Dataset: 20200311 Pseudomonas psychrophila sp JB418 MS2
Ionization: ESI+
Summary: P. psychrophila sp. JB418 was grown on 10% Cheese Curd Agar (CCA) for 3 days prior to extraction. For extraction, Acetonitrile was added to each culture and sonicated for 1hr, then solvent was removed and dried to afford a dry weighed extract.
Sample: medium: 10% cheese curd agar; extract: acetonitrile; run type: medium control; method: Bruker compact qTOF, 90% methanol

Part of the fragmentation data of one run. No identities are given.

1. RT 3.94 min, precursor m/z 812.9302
mid [5 to 20%] at m/z 496.2980 243.1352 229.1198 227.0995 226.1222 213.1610 199.1096.
high [20 to 50%] at m/z 690.8690 690.3586 643.3420 633.8176 625.3099 567.2968 483.2594 397.2167 269.1246 246.1458 185.1610.
top [over 50%] at m/z 642.3429 284.1255 241.1281 155.0831.

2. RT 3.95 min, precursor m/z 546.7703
mid [5 to 20%] at m/z 462.2896 416.2571 415.2361 388.6802 388.1719 345.1793 318.1760 296.1725 240.1411 225.1053 206.0953 189.0737 187.1383 183.1452 179.0781 171.0722 150.1085.
high [20 to 50%] at m/z 211.1429 205.0968 159.0914 146.0628.
top [over 50%] at m/z 188.0717.

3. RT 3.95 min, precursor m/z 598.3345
mid [5 to 20%] at m/z 582.3570 573.8267 560.9991 559.3325 506.3598 303.1782 284.1307 247.1155 183.1739.
high [20 to 50%] at m/z 415.7337 402.2510 401.7516 348.1965 216.1328 198.1199 185.1445 185.1259 182.0835 157.1322.
top [over 50%] at m/z 506.7787 506.2750 226.1183.

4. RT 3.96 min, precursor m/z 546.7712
mid [5 to 20%] at m/z 388.2180 388.1786 345.1975 325.6598 319.1780 318.1787 217.0809 212.1430 211.1484 206.1020 194.1294 189.0804 183.1513 171.0751 170.0598 167.1200 159.0906 147.0671.
high [20 to 50%] at m/z 415.2382 146.0599.
top [over 50%] at m/z 205.0986 188.0703.

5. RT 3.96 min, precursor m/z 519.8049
mid [5 to 20%] at m/z 470.7781 413.7265 405.2432 385.7288 385.2153 380.1583 379.6786 379.6624 342.2311 342.1967 283.1720 270.1828 233.9636 214.1693 183.1499 180.0733 169.1313 155.1065.
high [20 to 50%] at m/z 213.1603 186.1679 155.0817.
top [over 50%] at m/z 185.1639.

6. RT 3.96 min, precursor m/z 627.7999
mid [5 to 20%] at m/z 600.7732 469.2102 460.9522 442.2055 429.1943 416.2399 415.2818 244.0882 228.1244 192.1010 189.0848 183.0710 181.1356 171.0859 159.0896.
high [20 to 50%] at m/z 415.2437 318.1799 211.1428 183.1531 146.0639.
top [over 50%] at m/z 205.0972 188.0694.

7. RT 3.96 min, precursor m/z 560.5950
high [20 to 50%] at m/z 543.7725 467.8810 450.7123 436.2265 179.1171 146.0924.
top [over 50%] at m/z 554.9195 554.5901 480.2020 474.3174 453.1755 441.2128 440.8484 435.2617 435.2200 426.7758 360.1909 312.0693 263.1420 229.1211 188.0776 147.0782.

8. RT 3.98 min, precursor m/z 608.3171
mid [5 to 20%] at m/z 572.6166 561.2590 538.3506 524.7422 517.2433 485.4299 432.2344 422.7115 327.2176 320.1613 296.1722 291.1651 262.1602 230.1384 212.1297 183.1473 159.0921.
high [20 to 50%] at m/z 261.1593 229.1593 194.1172 164.1075.
top [over 50%] at m/z 326.2080.

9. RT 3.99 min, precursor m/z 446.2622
mid [5 to 20%] at m/z 436.2451 426.2503 425.2511 419.8749 355.1753 327.2058 270.1706 261.1509 243.1362 243.1067 227.1171 226.1143 198.0917 197.0323 195.1116 191.0143 166.0892.
high [20 to 50%] at m/z 341.1740 340.1688 166.0632.
top [over 50%] at m/z 326.2076 229.1565.

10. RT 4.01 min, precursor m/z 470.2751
mid [5 to 20%] at m/z 467.2716 442.2596 416.7238 416.6801 408.1899 393.9132 393.6838 391.2294 356.2050 254.0818 233.1259 230.1546 213.0249 211.1471 183.1539 183.1099.
high [20 to 50%] at m/z 404.7273 366.0847 342.2049 326.2062 155.0841.
top [over 50%] at m/z 229.1551.

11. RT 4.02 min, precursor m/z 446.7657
mid [5 to 20%] at m/z 339.2016 326.2041 321.1929 312.1606 276.1562 243.1332 228.1861 228.1361 227.1178 211.1386 210.0822 198.1325 181.1318 177.1169 149.0823.
high [20 to 50%] at m/z 408.2268 341.1683 243.1075 183.1462.
top [over 50%] at m/z 340.1627 229.1552 226.1167.

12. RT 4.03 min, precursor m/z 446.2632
low [up to 5%] at m/z 173.1256.
mid [5 to 20%] at m/z 426.2656 425.2559 408.2503 341.1621 332.1920 321.1937 270.1707 261.1563 230.1667 227.1237 226.1187 213.1206 211.1432 198.1181 198.0833 183.1470 149.0434.
high [20 to 50%] at m/z 340.1630 327.2106 326.2072.
top [over 50%] at m/z 229.1549.

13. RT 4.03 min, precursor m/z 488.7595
mid [5 to 20%] at m/z 451.2976 441.2730 409.2825 352.2387 340.1585 322.1912 244.0811 227.1775 226.1185 217.1237 185.1681 148.0814.
high [20 to 50%] at m/z 453.2370 352.2164 326.1989 255.1764 229.1612 227.0944 198.1470 173.1288 147.0784.
top [over 50%] at m/z 244.1291.

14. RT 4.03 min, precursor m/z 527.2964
mid [5 to 20%] at m/z 498.6504 486.3141 483.7644 457.8741 395.2094 388.0428 369.9593 364.6955 337.1658 261.1620 231.1263 212.1244 177.1073.
high [20 to 50%] at m/z 519.6862 453.2659 327.2071 244.1391 230.1358 194.1206.
top [over 50%] at m/z 326.2392 326.2055 229.1555.

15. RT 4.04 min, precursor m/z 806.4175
low [up to 5%] at m/z 289.1778.
mid [5 to 20%] at m/z 560.2937 560.2625 490.2278 489.2812 434.2244 415.2393 392.1833 318.1793 316.1631 300.1793 296.1559 288.1771 247.1481 246.1139 219.1574 218.1426 169.1013 148.0637.
high [20 to 50%] at m/z 489.2333 217.1343.
top [over 50%] at m/z 245.1137.

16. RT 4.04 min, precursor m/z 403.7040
mid [5 to 20%] at m/z 394.6966 365.1901 357.1107 344.1996 324.0433 316.1783 300.1746 296.1552 247.1081 246.1129 231.0876 194.1196 170.0946 169.9946.
high [20 to 50%] at m/z 318.1795 247.1502 227.1009 218.1404 217.1387 169.1021.
top [over 50%] at m/z 245.1137 219.1463.

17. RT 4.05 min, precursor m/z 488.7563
mid [5 to 20%] at m/z 453.2402 451.2958 440.2459 435.2579 347.7025 339.1926 322.1924 310.2140 255.1627 229.1527 217.1283 198.1338 197.1320 150.0910.
high [20 to 50%] at m/z 352.2199 340.1546 326.2115 245.1312 227.1045 173.1249 147.0775.
top [over 50%] at m/z 244.1304.

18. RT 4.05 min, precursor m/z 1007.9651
mid [5 to 20%] at m/z 1007.9681 200.1402 193.0988 191.1098 179.1196.
high [20 to 50%] at m/z 989.9580 899.9260 884.9338 416.2385 330.1409 268.1616 217.0791 211.1444 210.1133 199.0726 192.1029 189.0747 188.0741 183.1174 146.0587.
top [over 50%] at m/z 415.2305 183.1496.

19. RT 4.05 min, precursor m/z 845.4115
mid [5 to 20%] at m/z 766.0687 677.8434 615.2653 521.7161 353.1151 331.1248 295.1176 240.1264 159.0938 146.0654 145.0594.
high [20 to 50%] at m/z 598.3091 416.2370 415.3040 222.1258 217.0791 211.1445 205.0985 188.0695.
top [over 50%] at m/z 845.4007 415.2306 183.1539.

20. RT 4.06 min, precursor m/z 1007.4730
mid [5 to 20%] at m/z 999.0995 998.9891 998.5446 998.4561 899.4214 839.8618 416.2460 415.2860 313.1119 240.1324 228.1304 217.0836 211.1480 209.1331 199.0687 192.1052 191.1183 189.0850 188.0736 159.0951.
high [20 to 50%] at m/z 183.1510.
top [over 50%] at m/z 415.2319.

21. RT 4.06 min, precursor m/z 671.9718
mid [5 to 20%] at m/z 528.8996 483.7404 376.2211 300.1959 218.1293 217.1423 206.1016.
high [20 to 50%] at m/z 564.7791 563.7878 548.7946 483.2675 415.2381 213.1592 211.1528 185.1648 183.1506 159.0911 155.0837 146.0618.
top [over 50%] at m/z 565.2770 205.0961 188.0694.

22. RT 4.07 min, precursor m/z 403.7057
mid [5 to 20%] at m/z 354.6937 349.2079 348.1951 317.1654 273.8192 269.0289 251.0945 246.1225 222.1327 217.1651 203.0164 166.1031 166.0839 153.0999 148.0591 144.8640.
high [20 to 50%] at m/z 318.1760 247.1508 219.1469 217.1366.
top [over 50%] at m/z 245.1146 169.0968.

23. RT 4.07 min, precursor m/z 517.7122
mid [5 to 20%] at m/z 305.1572 244.1293 213.1658 206.1029 197.1319 189.0739 181.1015 173.1427.
high [20 to 50%] at m/z 515.7827 435.2570 379.6635 375.6740 375.1691 268.1776 231.1210 205.1052 183.1555 183.1107 155.0817 146.0579.
top [over 50%] at m/z 374.6702 188.0712.

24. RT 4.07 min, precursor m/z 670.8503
high [20 to 50%] at m/z 563.7984 549.2879 548.7864 484.2340 483.7369 483.2442 435.2784 415.2344 376.2332 300.1869 261.1516 245.1324 211.1546 205.0948 201.1194 185.1720 183.1530 159.0917 155.0829 146.0625.
top [over 50%] at m/z 213.1548 188.0696.

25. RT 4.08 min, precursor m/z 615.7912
mid [5 to 20%] at m/z 525.7557 516.7994 509.2580 493.7395 453.2385 200.1369 188.0653 183.1135 162.0556 150.0555 145.0509.
high [20 to 50%] at m/z 516.7466 508.2587 507.7446 507.2560 493.2420 492.2473 435.2744 322.1873 244.0981 199.0688.
top [over 50%] at m/z 492.7411.

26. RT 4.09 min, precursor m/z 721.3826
mid [5 to 20%] at m/z 631.8425 622.8358 613.4199 604.3355 599.8384 599.3264 308.1676 303.1800 216.1012 200.1379 164.1006 157.0711.
high [20 to 50%] at m/z 614.3270 613.8268 598.8380 263.1733 226.0833 182.1153 180.1042 150.0914.
top [over 50%] at m/z 613.3282 598.3301.

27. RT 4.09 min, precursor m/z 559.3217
mid [5 to 20%] at m/z 329.1434 148.0627.
high [20 to 50%] at m/z 510.2826 444.2279 435.7236 435.2708 435.2214 394.7947 331.6928 322.1862 244.0888 228.1317 226.0828 217.1304 211.1121 183.1155 168.1032 157.0690 145.0504.
top [over 50%] at m/z 263.1384 213.1606 185.1651.

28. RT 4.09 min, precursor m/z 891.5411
mid [5 to 20%] at m/z 680.4138 650.3631 568.3644 567.3516 539.3521 454.2502 436.2135 425.2581 340.1566 226.1184 211.1397 199.1127 198.1305 183.1460 181.0614 165.0981.
high [20 to 50%] at m/z 538.3464 327.2090 229.1548.
top [over 50%] at m/z 566.3270 453.2462 326.2079.

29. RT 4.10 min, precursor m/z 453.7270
mid [5 to 20%] at m/z 436.2796 359.1216 315.1826 305.1634 288.2032 253.1644 244.0918 226.0822 218.0858 216.1029 200.1386 182.0449 181.0626 172.0590 166.0941 157.0596 154.0491.
high [20 to 50%] at m/z 435.2716 322.1883 199.0704.
top [over 50%] at m/z 245.0765 217.0829.

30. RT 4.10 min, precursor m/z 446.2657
low [up to 5%] at m/z 437.2433 436.2087 426.2550 211.1399.
mid [5 to 20%] at m/z 425.2542 341.1733 339.2055 338.1808 327.2079 321.1931 270.1677 243.1131 230.1564 226.0802 198.1213 198.0880 183.1493 181.0630.
high [20 to 50%] at m/z 340.1639 226.1188.
top [over 50%] at m/z 326.2078 229.1551.
